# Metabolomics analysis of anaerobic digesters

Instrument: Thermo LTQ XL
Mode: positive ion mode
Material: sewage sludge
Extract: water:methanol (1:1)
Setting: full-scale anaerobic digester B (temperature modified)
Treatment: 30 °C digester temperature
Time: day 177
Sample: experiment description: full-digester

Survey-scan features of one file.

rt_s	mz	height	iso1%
610	242.087	2.2e4	-
610	643.083	1.9e4	-
610	361.121	1.8e4	-
610	287.121	1.5e4	-
611	303.039	1.3e4	-
611	572.159	1.2e4	-
611	285.973	1.0e4	-
612	207.159	9.3e3	-
614	303.055	3.2e4	-
614	274.274	1.5e4	-
614	343.023	1.5e4	-
615	164.106	7.8e4	-
615	229.154	3.5e4	-
615	164.103	2.8e4	-
615	203.139	7.7e3	-
616	268.103	8.5e4	-
616	151.096	1.7e4	-
616	114.091	1.5e4	-
616	341.023	3.1e5	-
616	286.127	1.9e4	-
616	571.219	1.6e4	-
616	164.097	1.5e4	-
617	60.044	3.9e5	-
617	64.015	2.9e5	-
617	277.052	4.3e4	-
617	268.098	4.0e4	-
617	286.122	3.6e4	-
617	158.996	2.9e4	-
617	303.051	2.5e4	-
617	224.070	1.7e4	-
617	450.217	1.4e4	-
617	391.284	9.6e3	-
618	570.162	4.4e4	21
618	343.019	2.4e4	-
618	553.208	2.3e4	-
618	158.996	1.9e4	-
618	286.095	1.6e4	-
618	270.093	1.2e4	-
619	342.027	3.3e4	-
619	166.114	1.5e4	-
619	303.046	9.1e3	-
620	74.096	7.3e4	-
620	164.103	2.8e4	-
620	286.128	1.6e4	-
620	104.107	1.2e4	-
620	324.076	9.7e3	-
620	193.142	9.2e3	-
621	116.070	1.8e5	-
621	101.071	5.7e4	-
621	164.116	2.7e4	-
621	286.099	1.9e4	-
622	164.107	6.8e4	-
622	401.177	3.9e4	-
622	164.079	1.6e4	-
622	303.143	1.0e4	-
623	165.109	3.6e5	7
623	176.139	2.1e5	4
623	449.216	1.0e5	17
623	281.188	3.8e4	-
623	330.151	2.5e4	-
623	226.122	1.9e4	-
623	286.138	1.3e4	-
623	384.081	1.0e4	-
623	131.162	7.8e3	-
624	123.091	1.8e5	-
624	192.141	8.9e4	-
624	263.178	5.9e4	-
624	246.206	3.4e4	-
624	242.284	3.2e4	-
624	178.125	2.9e4	-
624	204.141	2.5e4	-
624	150.094	2.1e4	-
624	288.120	1.9e4	-
624	305.086	1.6e4	-
624	146.099	1.3e4	-
624	138.938	1.2e4	-
624	158.012	1.1e4	-
624	222.152	9.8e3	-
624	125.070	9.6e3	-
624	523.303	8.4e3	-
624	232.129	8.3e3	-
624	219.017	4.1e4	-
624	218.033	2.3e4	-
624	81.987	2.2e4	-
624	199.039	1.7e4	-
624	260.044	9.2e3	-
624	266.157	9.1e3	-
624	302.305	8.4e3	-
624	204.016	7.7e3	-
625	136.940	5.1e4	-
625	609.174	4.4e4	24
625	212.086	2.7e4	-
625	170.128	2.6e4	-
625	196.952	2.1e4	-
625	246.144	2.1e4	-
625	164.122	1.3e4	-
626	140.001	7.2e4	-
626	181.028	5.6e4	-
626	363.005	5.3e4	-
626	297.159	1.6e4	-
626	458.637	1.6e4	-
626	59.061	1.2e4	-
627	450.649	2.9e4	51
627	240.999	2.3e4	-
628	180.978	6.9e4	-
628	305.072	1.5e4	-
629	593.201	1.8e5	20
629	326.065	3.9e4	-
629	375.250	2.2e4	-
629	122.964	2.1e4	-
629	366.054	2.1e4	-
629	96.922	1.5e4	-
629	180.987	1.1e4	-
630	140.068	1.8e5	-
630	277.061	7.5e4	-
630	568.175	4.7e4	-
630	222.005	2.3e4	-
630	156.042	1.8e4	-
630	546.194	1.6e4	-
631	347.031	2.0e5	11
631	299.043	8.7e4	-
631	268.097	3.1e4	-
631	381.047	2.3e4	-
631	507.328	2.2e4	-
631	585.130	2.0e4	-
631	563.148	1.8e4	-
631	194.606	1.0e4	-
631	369.014	8.6e4	-
631	88.075	4.7e4	-
631	332.074	4.2e4	-
631	341.029	2.1e4	-
632	134.018	3.7e4	-
632	590.157	2.3e4	-
632	391.103	1.9e4	-
632	106.971	1.8e4	-
632	330.064	1.6e4	-
633	261.092	5.3e4	-
633	239.100	5.0e4	-
633	499.185	3.8e4	-
633	451.016	3.3e4	-
633	146.093	2.7e4	-
633	239.094	2.0e4	-
633	625.154	1.8e4	-
633	90.055	1.7e4	-
634	82.026	7.2e4	-
634	521.167	3.7e4	-
634	543.150	2.6e4	-
635	447.076	3.1e5	15
635	477.204	3.8e4	-
635	298.025	3.0e4	-
635	238.999	1.3e4	-
636	529.078	1.4e5	19
636	268.988	7.5e4	-
636	499.188	3.6e4	-
636	65.012	2.7e4	-
637	186.992	3.1e5	-
637	611.082	8.7e4	-
637	367.069	2.8e4	-
637	146.094	2.0e4	-
638	186.987	9.1e4	-
638	326.957	5.1e4	-
638	693.086	4.7e4	-
638	268.978	4.3e4	-
638	351.009	2.6e4	-
638	186.991	2.2e5	-
638	366.076	8.1e4	-
638	268.984	7.3e4	-
638	448.980	2.4e4	-
638	432.979	1.8e4	-
639	350.992	3.3e4	-
639	269.126	3.0e4	-
640	104.988	2.6e5	-
640	105.007	1.1e5	-
640	104.976	1.1e5	-
640	516.010	1.0e5	23
640	104.961	1.0e5	-
640	761.018	6.3e4	-
640	269.011	6.2e4	-
640	254.983	3.4e4	-
640	269.062	2.7e4	-
640	268.935	2.5e4	-
640	66.148	2.5e4	-
640	490.963	2.4e4	-
640	283.047	2.2e4	-
640	122.964	1.9e4	-
642	434.008	1.7e5	-
642	679.015	1.6e5	20
642	268.975	3.9e4	-
642	374.963	3.2e4	-
643	268.991	1.2e5	-
643	187.001	1.1e5	-
643	134.019	3.5e4	-
643	612.085	1.5e4	-
644	597.010	3.3e5	-
644	514.985	3.8e4	-
644	599.015	2.0e4	-
644	61.310	2.9e4	-
645	82.026	1.2e5	-
645	414.078	2.1e4	-
646	186.983	5.6e4	-
646	269.013	5.2e4	-
646	187.069	4.9e4	-
646	187.006	4.8e4	-
646	165.016	3.3e4	-
646	269.018	2.7e4	-
647	80.948	1.1e5	-
647	186.976	5.6e4	-
647	268.870	2.9e4	-
647	105.242	1.8e4	-
648	271.002	1.1e5	-
648	187.004	7.3e4	-
648	353.005	5.8e4	-
648	325.072	3.9e4	-
648	680.019	3.6e4	-
648	164.947	2.4e4	-
648	419.277	2.1e4	-
649	186.988	9.3e4	-
649	106.996	8.1e4	-
649	598.013	5.4e4	-
649	187.008	5.1e4	-
649	435.009	3.8e4	-
649	543.982	3.2e4	-
650	494.083	1.4e5	17
650	269.005	1.3e5	-
650	350.991	3.6e4	-
650	595.197	2.2e4	-
650	775.088	2.0e4	-
650	120.519	1.4e4	-
651	93.809	1.5e4	-
651	352.005	2.3e5	-
651	64.017	8.4e4	-
651	162.950	7.2e4	-
651	106.971	2.5e4	-
651	194.607	1.6e4	-
652	186.991	2.2e5	-
652	269.007	1.1e5	-
652	406.073	4.1e4	-
652	658.091	2.8e4	-
652	432.982	2.5e4	-
652	330.060	1.9e4	-
652	311.095	1.8e4	-
652	90.976	1.7e4	-
653	351.010	4.9e4	-
653	326.066	4.1e4	-
654	268.980	3.4e4	-
654	187.013	3.2e4	-
654	426.987	2.9e4	-
654	371.079	2.6e4	-
655	410.930	3.9e4	-
656	142.938	1.9e5	-
656	164.920	1.6e5	-
656	328.926	8.1e4	-
656	325.073	3.8e4	-
656	350.993	3.1e4	-
656	574.936	1.9e4	-
657	413.084	3.4e4	-
657	492.932	3.2e4	-
657	320.094	1.8e4	-
657	246.923	1.4e5	-
657	244.954	1.3e5	-
657	104.968	2.1e4	-
658	105.008	3.6e4	-
658	134.117	2.5e4	-
658	105.015	2.2e4	-
658	517.011	2.0e4	-
659	258.131	6.2e4	-
659	82.945	4.0e4	-
659	62.060	2.2e4	-
659	121.974	1.8e4	-
660	128.953	3.9e4	-
660	326.067	3.7e4	-
660	408.960	3.7e4	-
660	451.150	2.3e4	-
660	508.990	1.9e4	-
661	308.087	2.7e4	-
661	93.809	1.7e4	-
661	147.022	1.6e4	-
661	173.787	1.5e4	-
662	82.026	8.2e4	-
663	186.999	2.5e5	-
663	105.023	8.3e4	-
663	292.959	5.4e4	-
663	187.008	3.8e4	-
663	62.060	1.5e4	-
664	268.993	9.4e4	-
664	166.016	5.1e4	-
664	186.976	3.3e4	-
664	105.011	1.8e4	-
664	186.975	3.2e4	-
664	443.628	1.4e4	-
665	612.984	1.6e4	-
666	268.991	7.2e4	-
666	450.651	5.2e4	-
666	530.981	3.4e4	-
666	435.009	2.2e4	-
666	65.012	2.2e4	-
666	320.094	1.9e4	-
667	269.013	2.4e4	-
667	262.091	1.6e4	-
668	594.203	5.0e4	-
669	287.116	1.1e5	-
669	452.635	3.4e4	-
669	495.087	2.2e4	-
669	268.974	1.9e4	-
670	524.623	1.8e4	-
670	391.098	1.7e4	-
671	490.962	3.3e4	-
671	187.000	1.6e5	-
671	74.096	2.9e4	-
672	226.988	6.9e4	-
672	246.951	3.7e4	-
672	65.012	2.3e4	-
672	392.095	2.3e4	-
672	453.633	1.5e4	-
673	576.086	5.9e4	-
673	104.998	5.8e4	-
673	186.983	2.6e4	-
673	187.032	2.0e4	-
673	428.054	1.9e4	-
674	451.150	3.2e4	-
674	426.987	2.6e4	-
674	164.029	2.6e4	-
674	330.060	2.2e4	-
674	187.007	1.9e4	-
674	173.788	1.5e4	-
674	432.982	1.3e4	-
675	331.081	5.9e4	-
677	287.116	8.4e4	-
677	268.103	1.7e4	-
678	88.075	4.9e4	-
678	368.973	1.2e4	-
678	186.977	2.5e4	-
678	612.983	2.1e4	-
679	268.993	4.9e4	-
679	269.006	4.5e4	-
679	367.979	1.7e4	-
680	80.948	1.4e5	-
680	344.984	9.3e4	-
680	186.999	9.2e4	-
680	88.075	5.3e4	-
680	308.104	2.5e4	-
680	106.971	2.1e4	-
680	286.121	1.9e4	-
681	325.072	3.8e4	-
681	186.958	2.8e4	-
681	508.989	2.0e4	-
682	128.953	4.8e4	-
682	413.085	2.8e4	-
682	156.041	1.5e4	-
682	443.626	1.4e4	-
682	99.360	1.3e4	-
683	268.098	3.4e4	-
683	463.625	3.4e4	67
683	320.094	3.1e4	-
683	158.996	1.7e4	-
683	369.014	1.5e4	-
684	81.987	3.3e4	-
684	203.972	3.2e4	-
684	219.017	1.8e4	-
684	106.045	1.2e4	-
685	308.087	3.2e4	-
685	453.081	1.6e4	-
685	105.008	4.3e4	-
686	105.004	2.3e4	-
687	366.975	1.3e5	-
687	325.072	6.0e4	-
687	452.634	5.5e4	-
687	260.927	3.4e4	-
687	194.608	1.5e4	-
687	261.144	1.0e4	-
688	450.650	6.0e4	-
688	121.974	2.3e4	-
689	448.978	5.4e4	-
689	82.945	3.5e4	-
689	186.976	1.6e4	-
689	277.061	1.6e4	-
689	247.128	1.5e4	-
689	101.071	1.4e4	-
690	412.081	2.3e5	-
690	286.970	3.2e4	-
690	391.102	2.7e4	-
690	471.613	1.8e4	-
690	176.103	1.4e4	-
690	412.581	1.3e4	-
690	93.809	1.2e4	-
691	186.992	6.6e4	-
691	375.250	1.9e4	-
692	62.981	2.5e4	-
692	367.978	2.0e4	-
692	192.024	2.0e4	-
692	453.082	1.7e4	-
692	364.090	1.5e4	-
692	187.004	2.3e4	-
692	491.608	2.1e4	-
692	114.091	1.2e4	-
693	453.135	2.7e4	-
693	268.103	1.6e4	-
693	144.927	1.3e4	-
694	186.987	2.2e4	-
694	463.305	1.9e4	-
